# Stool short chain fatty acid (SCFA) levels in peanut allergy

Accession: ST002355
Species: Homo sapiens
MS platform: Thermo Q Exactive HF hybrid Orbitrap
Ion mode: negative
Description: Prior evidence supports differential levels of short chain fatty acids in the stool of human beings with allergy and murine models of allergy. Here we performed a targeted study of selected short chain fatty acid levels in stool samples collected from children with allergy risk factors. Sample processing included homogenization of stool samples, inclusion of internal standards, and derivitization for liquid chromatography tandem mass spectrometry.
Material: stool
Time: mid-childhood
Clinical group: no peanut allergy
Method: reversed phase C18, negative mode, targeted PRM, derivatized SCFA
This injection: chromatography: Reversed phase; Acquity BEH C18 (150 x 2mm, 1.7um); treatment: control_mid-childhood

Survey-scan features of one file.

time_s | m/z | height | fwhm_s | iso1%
558 | 456.863 | 5.7e3 | 6 | -
559 | 275.082 | 9.1e3 | 2 | -
559 | 249.919 | 6.5e3 | 9 | -
559 | 209.919 | 6.2e3 | 10 | -
559 | 194.057 | 1.3e4 | 12 | -
559 | 350.859 | 9.3e3 | 6 | -
559 | 344.980 | 7.9e3 | 8 | -
559 | 182.946 | 7.8e3 | 11 | -
559 | 254.942 | 5.6e3 | 4 | -
559 | 282.110 | 2.7e4 | 2 | -
559 | 237.101 | 2.3e4 | 3 | -
559 | 253.955 | 2.0e4 | 11 | -
559 | 350.098 | 2.0e4 | 3 | -
559 | 304.092 | 1.7e4 | 2 | -
559 | 334.993 | 1.6e4 | 3 | -
559 | 182.921 | 1.4e4 | 4 | -
559 | 166.926 | 1.4e4 | 12 | -
559 | 277.915 | 1.4e4 | 11 | -
559 | 449.015 | 1.3e4 | 3 | -
559 | 381.027 | 1.0e4 | 2 | -
559 | 267.848 | 1.0e4 | 10 | -
559 | 282.950 | 9.8e3 | 11 | -
559 | 283.947 | 8.6e3 | 10 | -
559 | 209.834 | 8.5e3 | 9 | -
559 | 342.948 | 7.3e3 | 10 | -
559 | 264.910 | 6.7e3 | 5 | -
559 | 212.020 | 6.4e3 | 10 | -
559 | 239.129 | 6.3e3 | 8 | -
560 | 246.936 | 1.8e4 | 13 | -
560 | 233.947 | 1.5e4 | 12 | -
560 | 305.918 | 1.3e4 | 11 | -
560 | 208.061 | 1.3e4 | 11 | -
560 | 154.898 | 9.0e3 | 10 | -
560 | 189.921 | 8.8e3 | 10 | -
560 | 433.094 | 7.7e3 | 1 | -
560 | 155.031 | 6.7e3 | 2 | -
560 | 214.019 | 6.5e3 | 9 | -
560 | 274.961 | 5.8e3 | 4 | -
560 | 219.863 | 5.8e3 | 6 | -
560 | 273.171 | 5.3e3 | 3 | -
560 | 262.912 | 3.0e4 | 13 | -
560 | 321.905 | 8.8e3 | 9 | -
560 | 366.932 | 5.6e3 | 4 | -
560 | 289.891 | 5.3e3 | 2 | -
560 | 332.995 | 2.3e4 | 2 | -
560 | 427.859 | 1.8e4 | 13 | -
560 | 333.895 | 9.3e3 | 11 | -
560 | 196.947 | 8.6e3 | 11 | -
560 | 219.931 | 6.9e3 | 9 | -
560 | 172.982 | 6.5e3 | 11 | -
560 | 154.918 | 6.5e3 | 11 | -
560 | 312.173 | 5.5e3 | 3 | -
560 | 174.915 | 1.8e4 | 3 | -
560 | 322.887 | 1.6e4 | 13 | -
560 | 235.863 | 1.2e4 | 3 | -
560 | 162.019 | 1.1e4 | 11 | -
560 | 169.086 | 5.3e3 | 3 | -
561 | 164.046 | 7.4e3 | 11 | -
561 | 301.935 | 6.0e3 | 9 | -
561 | 265.911 | 5.8e3 | 2 | -
561 | 241.883 | 1.2e4 | 11 | -
561 | 356.831 | 1.2e4 | 11 | -
561 | 162.838 | 8.7e3 | 10 | -
561 | 211.097 | 6.7e3 | 8 | -
561 | 168.002 | 6.6e3 | 7 | -
561 | 325.902 | 1.5e4 | 13 | -
561 | 442.895 | 1.4e4 | 11 | -
561 | 426.118 | 1.2e4 | 2 | -
561 | 222.962 | 1.1e4 | 10 | -
561 | 222.984 | 7.7e3 | 9 | -
561 | 351.901 | 7.6e3 | 11 | -
561 | 256.921 | 6.2e3 | 8 | -
561 | 295.882 | 5.3e3 | 9 | -
562 | 271.922 | 2.0e4 | 12 | -
562 | 330.900 | 1.5e4 | 13 | -
562 | 265.890 | 1.4e4 | 12 | -
562 | 327.975 | 1.1e4 | 12 | -
562 | 196.922 | 8.0e3 | 11 | -
562 | 187.873 | 7.0e3 | 9 | -
562 | 375.879 | 2.1e4 | 13 | -
562 | 217.928 | 2.1e4 | 3 | -
562 | 215.930 | 2.0e4 | 3 | -
562 | 273.924 | 7.5e3 | 11 | -
562 | 228.964 | 6.1e3 | 2 | -
562 | 416.848 | 5.6e3 | 8 | -
562 | 384.153 | 6.1e3 | 2 | -
563 | 199.936 | 7.2e3 | 11 | -
563 | 321.157 | 3.0e4 | 3 | 23
563 | 402.187 | 1.4e4 | 2 | -
563 | 324.859 | 6.9e3 | 11 | -
563 | 219.950 | 6.7e3 | 11 | -
563 | 165.894 | 5.8e3 | 8 | -
563 | 156.895 | 5.3e3 | 4 | -
563 | 218.970 | 5.2e3 | 5 | -
563 | 288.915 | 5.2e3 | 3 | -
563 | 266.924 | 1.2e4 | 12 | -
563 | 320.904 | 1.1e4 | 11 | -
563 | 352.920 | 8.0e3 | 9 | -
563 | 245.091 | 6.6e3 | 3 | -
563 | 326.855 | 5.4e3 | 8 | -
563 | 301.919 | 2.1e4 | 12 | -
563 | 361.873 | 1.9e4 | 12 | -
563 | 302.900 | 1.9e4 | 13 | -
563 | 339.885 | 1.0e4 | 8 | -
563 | 228.903 | 9.1e3 | 6 | -
563 | 261.893 | 7.1e3 | 10 | -
563 | 318.953 | 6.4e3 | 10 | -
563 | 413.005 | 5.1e3 | 2 | -
564 | 163.897 | 1.7e4 | 11 | -
564 | 293.885 | 1.5e4 | 12 | -
564 | 309.857 | 1.2e4 | 11 | -
564 | 415.113 | 1.1e4 | 3 | -
564 | 180.931 | 8.5e3 | 5 | -
564 | 428.979 | 8.1e3 | 2 | -
564 | 355.856 | 6.7e3 | 10 | -
564 | 317.893 | 6.5e3 | 7 | -
564 | 389.893 | 6.0e3 | 6 | -
564 | 180.813 | 6.0e3 | 5 | -
564 | 152.925 | 5.5e3 | 8 | -
564 | 423.844 | 5.4e3 | 6 | -
564 | 332.078 | 1.9e4 | 3 | -
564 | 182.921 | 1.8e4 | 4 | -
564 | 168.030 | 1.6e4 | 14 | -
564 | 199.899 | 9.2e3 | 10 | -
564 | 210.937 | 5.9e3 | 10 | -
564 | 467.055 | 9.0e3 | 2 | -
564 | 325.863 | 8.1e3 | 10 | -
564 | 464.956 | 7.8e3 | 2 | -
564 | 197.923 | 7.5e3 | 10 | -
564 | 339.201 | 7.1e3 | 11 | -
564 | 216.967 | 6.9e3 | 5 | -
564 | 352.873 | 6.2e3 | 10 | -
564 | 430.977 | 6.0e3 | 2 | -
564 | 276.923 | 5.7e3 | 8 | -
564 | 185.916 | 5.4e3 | 3 | -
565 | 252.997 | 1.2e4 | 11 | -
565 | 390.875 | 9.8e3 | 12 | -
565 | 399.921 | 9.8e3 | 11 | -
565 | 232.998 | 7.8e3 | 6 | -
565 | 282.954 | 7.3e3 | 10 | -
565 | 476.003 | 7.2e3 | 3 | -
565 | 271.925 | 6.9e3 | 9 | -
565 | 265.911 | 6.4e3 | 5 | -
565 | 415.867 | 6.3e3 | 6 | -
565 | 461.039 | 5.7e3 | 2 | -
565 | 435.895 | 5.2e3 | 4 | -
565 | 275.880 | 2.5e4 | 13 | -
565 | 420.842 | 2.4e4 | 14 | -
565 | 221.903 | 9.5e3 | 11 | -
565 | 323.910 | 7.7e3 | 10 | -
565 | 201.932 | 7.2e3 | 10 | -
565 | 186.934 | 6.4e3 | 10 | -
565 | 210.929 | 6.2e3 | 4 | -
565 | 343.894 | 5.3e3 | 4 | -
565 | 342.825 | 5.1e3 | 4 | -
565 | 217.866 | 2.9e4 | 11 | -
565 | 269.086 | 1.1e4 | 4 | -
565 | 159.066 | 8.3e3 | 11 | -
565 | 294.886 | 8.2e3 | 11 | -
565 | 321.943 | 6.8e3 | 9 | -
565 | 417.926 | 6.4e3 | 9 | -
565 | 329.839 | 5.1e3 | 3 | -
566 | 182.921 | 1.8e4 | 4 | -
566 | 460.132 | 8.7e3 | 4 | -
566 | 263.890 | 7.1e3 | 9 | -
566 | 244.940 | 5.7e3 | 8 | -
566 | 172.929 | 5.7e3 | 9 | -
566 | 339.909 | 5.1e3 | 2 | -
566 | 417.117 | 9.9e3 | 2 | -
566 | 225.916 | 6.6e3 | 9 | -
566 | 354.958 | 6.2e3 | 10 | -
566 | 173.926 | 3.3e4 | 14 | -
566 | 207.837 | 2.3e4 | 11 | -
566 | 215.010 | 2.1e4 | 2 | -
566 | 252.904 | 1.6e4 | 12 | -
566 | 337.890 | 1.1e4 | 12 | -
566 | 316.875 | 7.3e3 | 10 | -
566 | 234.158 | 6.0e3 | 9 | -
566 | 365.890 | 5.9e3 | 1 | -
566 | 370.105 | 5.5e3 | 2 | -
566 | 226.918 | 1.5e4 | 13 | -
566 | 255.922 | 7.3e3 | 9 | -
566 | 492.807 | 5.6e3 | 8 | -
566 | 226.928 | 5.4e3 | 8 | -
567 | 205.840 | 2.3e4 | 11 | -
567 | 363.096 | 2.1e4 | 2 | -
567 | 247.924 | 1.7e4 | 12 | -
567 | 261.851 | 1.0e4 | 11 | -
567 | 428.099 | 9.7e3 | 3 | -
567 | 164.999 | 5.5e3 | 10 | -
567 | 463.079 | 2.8e4 | 3 | -
567 | 368.087 | 2.7e4 | 3 | -
567 | 345.902 | 2.2e4 | 13 | -
567 | 187.942 | 1.4e4 | 13 | -
567 | 343.868 | 1.2e4 | 11 | -
567 | 465.076 | 9.9e3 | 2 | -
567 | 261.100 | 7.8e3 | 2 | -
567 | 271.902 | 5.7e3 | 8 | -
567 | 247.963 | 5.2e3 | 6 | -
567 | 336.076 | 1.2e4 | 3 | -
567 | 277.185 | 7.0e3 | 2 | -
568 | 176.817 | 1.3e4 | 12 | -
568 | 415.138 | 1.2e4 | 3 | -
568 | 334.881 | 7.1e3 | 10 | -
568 | 227.093 | 6.5e3 | 11 | -
568 | 185.006 | 5.9e3 | 8 | -
568 | 207.878 | 5.5e3 | 11 | -
568 | 481.878 | 7.0e3 | 11 | -
568 | 269.907 | 6.6e3 | 10 | -
568 | 363.889 | 6.5e3 | 3 | -
568 | 401.926 | 1.2e4 | 12 | -
568 | 227.129 | 1.1e4 | 3 | -
568 | 413.890 | 1.1e4 | 12 | -
568 | 234.935 | 8.5e3 | 10 | -
568 | 181.917 | 8.4e3 | 11 | -
568 | 433.838 | 5.2e3 | 8 | -
569 | 444.892 | 8.3e3 | 2 | -
569 | 377.274 | 5.6e3 | 7 | -
569 | 340.009 | 1.2e4 | 2 | -
569 | 437.277 | 8.5e3 | 4 | -
570 | 365.985 | 3.4e4 | 6 | -
570 | 409.036 | 3.1e4 | 2 | -
570 | 450.039 | 3.1e4 | 4 | -
570 | 331.020 | 2.3e4 | 3 | -
571 | 152.046 | 3.1e4 | 4 | -
571 | 434.029 | 3.0e4 | 3 | -
571 | 382.051 | 3.0e4 | 4 | -
571 | 303.117 | 2.9e4 | 5 | -
571 | 182.921 | 2.2e4 | 5 | -
571 | 286.126 | 1.9e4 | 5 | -
571 | 278.094 | 3.2e4 | 4 | -
571 | 304.144 | 3.0e4 | 4 | -
571 | 376.014 | 2.8e4 | 6 | -
571 | 196.117 | 2.8e4 | 4 | -
571 | 174.996 | 2.6e4 | 14 | -
571 | 223.128 | 2.5e4 | 4 | -
572 | 442.005 | 2.6e4 | 6 | -
572 | 337.101 | 2.9e4 | 4 | -
572 | 420.908 | 2.8e4 | 2 | -
573 | 282.110 | 3.4e4 | 3 | -
573 | 174.914 | 2.6e4 | 12 | -
573 | 151.039 | 2.0e4 | 10 | -
573 | 181.917 | 1.2e4 | 4 | -
573 | 331.020 | 1.8e4 | 1 | -
573 | 225.150 | 1.7e4 | 4 | -
574 | 182.977 | 2.0e4 | 1 | -
574 | 173.118 | 9.8e3 | 6 | -
574 | 350.098 | 1.7e4 | 2 | -
574 | 366.888 | 7.8e3 | 8 | -
574 | 405.877 | 1.2e4 | 1 | -
574 | 242.176 | 1.2e4 | 6 | -
575 | 199.898 | 1.2e4 | 13 | -
575 | 197.940 | 1.0e4 | 4 | -
575 | 304.123 | 9.0e3 | 1 | -
575 | 222.089 | 8.1e3 | 20 | -
575 | 482.878 | 7.7e3 | 15 | -
575 | 210.937 | 5.8e3 | 31 | -
575 | 170.985 | 1.7e4 | 2 | -
575 | 227.129 | 1.2e4 | 4 | -
575 | 226.111 | 1.1e4 | 15 | -
575 | 283.135 | 6.7e3 | 4 | -
575 | 174.926 | 6.4e3 | 6 | -
575 | 230.900 | 5.8e3 | 2 | -
575 | 318.953 | 5.4e3 | 2 | -
575 | 322.905 | 5.3e3 | 5 | -
575 | 329.127 | 1.8e4 | 2 | -
575 | 278.972 | 7.0e3 | 13 | -
575 | 180.812 | 6.1e3 | 2 | -
575 | 244.154 | 2.8e4 | 7 | -
575 | 152.035 | 5.1e3 | 5 | -
576 | 250.927 | 3.3e4 | 6 | -
576 | 252.924 | 2.3e4 | 5 | -
577 | 301.935 | 7.7e3 | 12 | -
577 | 248.919 | 6.4e3 | 45 | -
577 | 243.148 | 6.2e3 | 3 | -
577 | 433.838 | 5.5e3 | 2 | -
577 | 283.947 | 6.5e3 | 57 | -
577 | 334.912 | 7.6e3 | 46 | -
577 | 199.936 | 6.6e3 | 27 | -
577 | 183.913 | 5.6e3 | 5 | -
578 | 182.921 | 1.8e4 | 6 | -
578 | 308.157 | 1.6e4 | 7 | -
578 | 318.062 | 1.1e4 | 4 | -
578 | 152.925 | 6.1e3 | 46 | -
578 | 214.019 | 6.0e3 | 4 | -
578 | 164.999 | 5.9e3 | 16 | -
578 | 239.191 | 5.8e3 | 2 | -
578 | 256.921 | 5.6e3 | 31 | -
578 | 184.917 | 3.1e4 | 2 | -
578 | 241.883 | 1.2e4 | 53 | -
578 | 171.980 | 1.0e4 | 3 | -
578 | 489.831 | 6.3e3 | 6 | -
578 | 336.157 | 5.7e3 | 3 | -
578 | 261.100 | 9.9e3 | 3 | -
578 | 307.106 | 8.3e3 | 4 | -
578 | 187.934 | 7.3e3 | 15 | -
578 | 355.856 | 5.8e3 | 11 | -
578 | 401.883 | 5.3e3 | 4 | -
579 | 166.907 | 7.2e3 | 45 | -
579 | 157.086 | 6.7e3 | 30 | -
579 | 162.893 | 6.4e3 | 11 | -
579 | 411.856 | 6.0e3 | 15 | -
579 | 290.874 | 5.2e3 | 3 | -
579 | 352.873 | 6.1e3 | 7 | -
579 | 300.920 | 5.8e3 | 6 | -
579 | 456.863 | 5.7e3 | 41 | -
579 | 444.892 | 5.2e3 | 11 | -
579 | 206.057 | 6.4e3 | 3 | -
579 | 354.896 | 5.9e3 | 3 | -
579 | 194.966 | 5.1e3 | 5 | -
580 | 243.011 | 6.0e3 | 21 | -
580 | 169.086 | 5.3e3 | 9 | -
580 | 339.911 | 8.3e3 | 6 | -
580 | 198.922 | 6.2e3 | 8 | -
580 | 456.880 | 5.3e3 | 6 | -
580 | 227.967 | 5.1e3 | 8 | -
581 | 166.926 | 1.5e4 | 23 | -
581 | 181.016 | 1.1e4 | 16 | -
581 | 196.947 | 8.9e3 | 15 | -
581 | 345.077 | 7.0e3 | 3 | -
581 | 384.863 | 5.4e3 | 4 | -
581 | 174.915 | 1.7e4 | 3 | -
581 | 235.863 | 1.2e4 | 4 | -
581 | 355.106 | 9.3e3 | 2 | -
581 | 239.059 | 5.8e3 | 3 | -
581 | 327.164 | 5.3e3 | 14 | -
581 | 372.096 | 1.5e4 | 3 | -
581 | 381.089 | 1.3e4 | 2 | -
581 | 377.088 | 6.5e3 | 2 | -
581 | 199.002 | 5.3e3 | 3 | -
582 | 225.916 | 7.0e3 | 17 | -
582 | 156.895 | 6.5e3 | 9 | -
582 | 476.110 | 1.4e4 | 3 | -
582 | 315.074 | 2.1e4 | 3 | 21
582 | 222.984 | 5.9e3 | 26 | -
583 | 226.928 | 5.7e3 | 16 | -
583 | 247.963 | 5.4e3 | 63 | -
583 | 174.997 | 2.1e4 | 9 | -
583 | 284.933 | 5.3e3 | 25 | -
583 | 402.148 | 6.0e3 | 2 | -
584 | 182.921 | 1.6e4 | 3 | -
584 | 190.947 | 7.2e3 | 22 | -
584 | 309.871 | 5.4e3 | 52 | -
584 | 363.890 | 5.1e3 | 2 | -
584 | 339.912 | 8.8e3 | 3 | -
584 | 431.230 | 8.3e3 | 3 | -
584 | 445.832 | 5.1e3 | 3 | -
584 | 169.050 | 5.4e3 | 16 | -
585 | 174.914 | 1.8e4 | 3 | -
585 | 255.038 | 1.1e4 | 3 | -
585 | 339.912 | 1.0e4 | 2 | -
585 | 242.876 | 5.6e3 | 11 | -
585 | 182.921 | 1.0e4 | 3 | -
585 | 235.861 | 1.3e4 | 3 | -
585 | 345.096 | 6.6e3 | 3 | -
586 | 360.173 | 2.1e4 | 3 | 17
586 | 365.890 | 7.8e3 | 3 | -
586 | 180.931 | 6.9e3 | 2 | -
586 | 201.906 | 5.2e3 | 4 | -
587 | 300.920 | 6.9e3 | 25 | -
587 | 258.029 | 7.2e3 | 2 | -
587 | 285.048 | 1.8e4 | 3 | -
587 | 226.997 | 3.3e4 | 4 | -
587 | 194.966 | 5.6e3 | 12 | -
588 | 235.991 | 1.4e4 | 9 | -
588 | 182.921 | 1.3e4 | 3 | -
588 | 401.883 | 6.3e3 | 13 | -
588 | 352.873 | 5.6e3 | 69 | -
588 | 366.931 | 5.6e3 | 11 | -
588 | 216.967 | 5.4e3 | 12 | -
588 | 216.937 | 5.1e3 | 2 | -
588 | 355.142 | 2.3e4 | 3 | 21
588 | 376.261 | 5.2e3 | 10 | -
589 | 172.984 | 1.3e4 | 1 | -
589 | 418.138 | 5.6e3 | 2 | -
589 | 272.026 | 5.3e3 | 2 | -
589 | 234.052 | 2.3e4 | 4 | -
589 | 270.029 | 1.7e4 | 3 | -
589 | 280.058 | 6.6e3 | 3 | -
589 | 297.048 | 2.7e4 | 3 | -
589 | 190.062 | 1.2e4 | 3 | -
589 | 182.921 | 1.1e4 | 2 | -
589 | 180.929 | 1.0e4 | 5 | -
589 | 234.977 | 5.6e3 | 2 | -
590 | 174.914 | 2.0e4 | 5 | -
590 | 207.878 | 5.5e3 | 7 | -
590 | 390.168 | 7.6e3 | 3 | -
590 | 339.912 | 8.0e3 | 5 | -
590 | 207.976 | 5.2e3 | 20 | -
590 | 278.134 | 7.6e3 | 3 | -
591 | 324.140 | 7.9e3 | 3 | -
591 | 298.888 | 5.5e3 | 15 | -
591 | 226.900 | 5.4e3 | 5 | -
592 | 177.952 | 5.4e3 | 17 | -
592 | 348.860 | 5.3e3 | 19 | -
592 | 323.939 | 5.6e3 | 23 | -
592 | 275.116 | 1.8e4 | 3 | -
592 | 338.111 | 9.2e3 | 3 | -
592 | 352.013 | 7.2e3 | 3 | -
592 | 394.954 | 5.3e3 | 3 | -
